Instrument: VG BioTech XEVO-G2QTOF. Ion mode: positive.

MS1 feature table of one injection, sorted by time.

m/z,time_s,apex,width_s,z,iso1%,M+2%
145.950,820,1.4e2,4,-,-,-
145.955,820,3.0e2,12,-,-,-
116.946,820,1.5e2,2,-,-,-
186.984,821,2.6e2,3,-,-,-
158.003,821,2.4e2,7,-,-,-
187.961,821,2.2e2,3,-,-,-
161.970,822,2.1e2,4,-,-,-
131.971,822,1.4e2,7,-,-,-
184.988,822,3.4e2,8,-,-,-
130.009,822,1.3e2,16,-,-,-
114.968,823,1.4e2,3,-,-,-
100.934,824,2.0e2,5,-,-,-
241.881,825,2.2e2,5,-,-,-
157.970,825,1.2e2,3,-,-,-
161.966,826,2.3e2,5,-,-,-
107.951,826,2.3e2,4,-,-,-
182.967,826,1.7e2,7,-,-,-
96.965,826,1.5e2,2,-,-,-
140.994,827,1.6e2,2,-,-,-
112.954,827,1.5e2,4,-,-,-
161.974,828,1.2e2,4,-,-,-
136.956,828,3.4e2,2,-,-,-
172.977,828,1.2e2,7,-,-,-
158.001,829,2.7e2,6,-,-,-
154.966,829,2.3e2,8,-,-,-
156.965,830,2.2e2,6,-,-,-
223.065,830,1.6e2,6,-,-,-
106.991,830,1.5e2,2,-,-,-
100.931,830,1.9e2,7,-,-,-
182.962,830,1.7e2,2,-,-,-
187.960,831,1.6e2,5,-,-,-
154.990,831,1.6e2,4,-,-,-
193.925,831,1.4e2,2,-,-,-
246.866,831,1.3e2,4,-,-,-
202.954,833,1.7e2,4,-,-,-
164.948,834,3.0e2,8,1,15,-
171.990,834,1.2e2,3,-,-,-
107.950,834,3.1e2,3,-,-,-
246.859,835,1.5e2,11,-,-,-
157.999,835,1.2e2,4,-,-,-
154.988,835,1.4e2,4,-,-,-
147.930,835,1.3e2,9,-,-,-
164.944,836,2.5e2,7,-,-,-
136.952,836,4.4e2,20,-,-,-
145.926,836,3.1e2,6,-,-,-
97.970,837,4.1e2,5,-,-,-
100.932,837,2.4e2,2,-,-,-
156.966,837,1.8e2,3,-,-,-
161.967,837,1.4e2,3,-,-,-
89.940,837,1.2e2,5,-,-,-
161.971,838,1.8e2,2,-,-,-
107.951,838,3.1e2,10,-,-,-
184.982,838,3.0e2,4,-,-,-
163.965,838,1.4e2,4,-,-,-
164.950,838,2.9e2,3,-,-,-
246.869,838,1.4e2,5,-,-,-
263.860,844,1.2e2,3,-,-,-
161.968,844,1.8e2,8,-,-,-
139.984,844,1.6e2,2,-,-,-
131.931,844,1.2e2,2,-,-,-
241.883,845,2.1e2,8,-,-,-
156.966,845,2.0e2,4,-,-,-
89.940,845,1.7e2,4,-,-,-
142.954,845,1.4e2,3,-,-,-
139.963,846,4.4e2,14,-,-,-
164.951,846,1.5e2,3,-,-,-
97.971,847,3.4e2,2,-,-,-
182.981,847,2.9e2,5,-,-,-
171.992,847,1.4e2,4,-,-,-
100.929,847,1.6e2,4,-,-,-
182.988,848,3.8e2,4,-,-,-
130.012,848,1.3e2,7,-,-,-
258.883,848,1.9e2,4,-,-,-
164.948,848,2.6e2,2,-,-,-
112.955,850,1.4e2,4,-,-,-
107.951,851,3.2e2,6,-,-,-
142.956,851,3.2e2,4,-,-,-
130.007,851,1.2e2,13,-,-,-
182.960,851,2.4e2,6,-,-,-
182.965,851,2.5e2,4,-,-,-
100.933,851,1.7e2,3,-,-,-
158.003,852,2.7e2,7,-,-,-
156.967,852,2.4e2,5,-,-,-
276.897,852,1.6e2,2,-,-,-
131.930,852,1.4e2,4,-,-,-
154.969,852,1.4e2,1,-,-,-
184.986,852,2.7e2,15,-,-,-
106.991,852,1.2e2,1,-,-,-
139.959,853,2.1e2,4,-,-,-
112.955,853,1.5e2,2,-,-,-
164.943,853,1.4e2,2,-,-,-
128.972,853,1.2e2,1,-,-,-
146.933,854,2.4e2,3,-,-,-
139.966,854,2.0e2,4,-,-,-
164.947,855,1.6e2,2,-,-,-
241.887,855,1.5e2,5,-,-,-
145.929,856,3.5e2,16,-,-,-
148.976,856,1.2e2,2,-,-,-
145.934,856,2.3e2,4,-,-,-
184.985,856,2.8e2,6,-,-,-
128.973,856,1.3e2,2,-,-,-
139.962,857,3.3e2,7,-,-,-
161.971,857,2.1e2,4,-,-,-
142.964,859,1.6e2,4,-,-,-
130.009,859,1.5e2,6,-,-,-
258.886,859,1.5e2,4,-,-,-
202.955,860,1.2e2,7,-,-,-
143.961,860,2.9e2,4,-,-,-
156.964,860,1.9e2,13,-,-,-
154.966,861,1.7e2,1,-,-,-
182.958,862,1.3e2,2,-,-,-
187.961,862,2.1e2,6,-,-,-
146.936,862,3.4e2,8,-,-,-
161.968,862,1.9e2,2,-,-,-
169.972,863,1.2e2,4,-,-,-
106.994,863,1.2e2,3,-,-,-
241.883,864,1.3e2,4,-,-,-
114.970,864,1.4e2,9,-,-,-
143.966,865,1.2e2,2,-,-,-
107.950,866,4.0e2,5,-,-,-
182.962,866,1.6e2,3,-,-,-
153.127,866,1.3e2,4,-,-,-
136.950,868,2.8e2,3,-,-,-
97.967,868,2.6e2,3,-,-,-
158.005,868,1.8e2,8,-,-,-
89.941,868,1.7e2,4,-,-,-
158.001,869,2.7e2,11,-,-,-
186.982,869,1.7e2,3,-,-,-
161.972,869,1.3e2,4,-,-,-
171.148,869,1.2e2,5,-,-,-
154.966,869,1.9e2,2,-,-,-
100.930,869,1.4e2,3,-,-,-
112.954,870,1.3e2,5,-,-,-
202.950,870,1.2e2,2,-,-,-
114.973,870,1.3e2,3,-,-,-
145.932,871,3.6e2,10,-,-,-
164.946,871,1.7e2,3,-,-,-
131.970,871,1.2e2,4,-,-,-
153.130,871,1.2e2,2,-,-,-
96.960,872,2.3e2,9,-,-,-
156.967,872,3.0e2,2,-,-,-
223.067,872,1.2e2,4,-,-,-
258.880,872,1.4e2,4,-,-,-
143.959,872,4.2e2,17,-,-,-
145.955,873,2.4e2,3,-,-,-
136.954,873,1.7e2,3,-,-,-
149.930,873,1.6e2,2,-,-,-
147.929,873,1.2e2,5,-,-,-
187.959,873,1.5e2,5,-,-,-
128.972,873,1.5e2,2,-,-,-
145.952,873,1.5e2,2,-,-,-
171.994,874,2.0e2,1,-,-,-
136.952,874,1.5e2,5,-,-,-
97.969,875,2.7e2,10,-,-,-
161.969,875,2.1e2,4,-,-,-
100.932,875,1.5e2,4,-,-,-
156.965,877,3.2e2,8,-,-,-
130.008,877,2.0e2,4,-,-,-
139.963,878,3.6e2,14,-,-,-
96.961,878,3.0e2,5,-,-,-
89.940,878,1.6e2,4,-,-,-
142.957,878,1.8e2,5,-,-,-
131.974,878,1.6e2,4,-,-,-
112.957,879,1.8e2,2,-,-,-
145.957,880,3.1e2,2,-,-,-
142.964,880,2.0e2,4,-,-,-
136.953,881,2.2e2,5,-,-,-
96.962,881,2.8e2,4,-,-,-
182.961,881,1.9e2,2,-,-,-
184.985,882,2.8e2,13,-,-,-
161.969,882,2.3e2,3,-,-,-
107.953,882,1.7e2,3,-,-,-
147.931,882,1.4e2,7,-,-,-
156.972,883,1.3e2,5,-,-,-
184.989,883,2.5e2,4,-,-,-
128.971,883,1.2e2,10,-,-,-
186.966,883,1.9e2,2,-,-,-
187.961,884,1.4e2,2,-,-,-
100.931,884,1.2e2,4,-,-,-
163.943,886,4.1e2,5,-,-,-
182.961,886,1.4e2,4,-,-,-
156.965,887,3.2e2,2,-,-,-
89.941,887,1.5e2,5,-,-,-
186.979,887,1.3e2,5,-,-,-
182.983,887,4.0e2,7,-,-,-
142.963,887,1.7e2,5,-,-,-
164.944,888,1.7e2,5,-,-,-
281.051,888,1.3e2,2,-,-,-
158.003,888,2.3e2,5,-,-,-
145.955,888,2.0e2,6,-,-,-
112.953,888,1.2e2,5,-,-,-
171.995,888,2.1e2,4,-,-,-
100.931,889,1.5e2,4,-,-,-
158.000,890,2.0e2,2,-,-,-
130.005,890,1.3e2,5,-,-,-
147.930,890,1.3e2,3,-,-,-
149.931,891,1.3e2,3,-,-,-
133.947,892,1.6e2,2,-,-,-
187.962,892,1.5e2,2,-,-,-
146.932,892,1.4e2,5,-,-,-
146.935,893,2.3e2,5,-,-,-
187.966,893,1.6e2,3,-,-,-
223.063,895,1.5e2,6,-,-,-
179.069,895,1.4e2,4,-,-,-
182.960,895,1.2e2,4,-,-,-
133.950,896,1.5e2,1,-,-,-
148.975,896,1.3e2,2,-,-,-
89.940,897,1.6e2,5,-,-,-
154.968,897,1.3e2,9,-,-,-
158.003,897,2.7e2,7,-,-,-
154.965,898,1.6e2,3,-,-,-
145.955,898,2.7e2,4,-,-,-
142.962,898,1.9e2,6,-,-,-
130.006,898,1.4e2,4,-,-,-
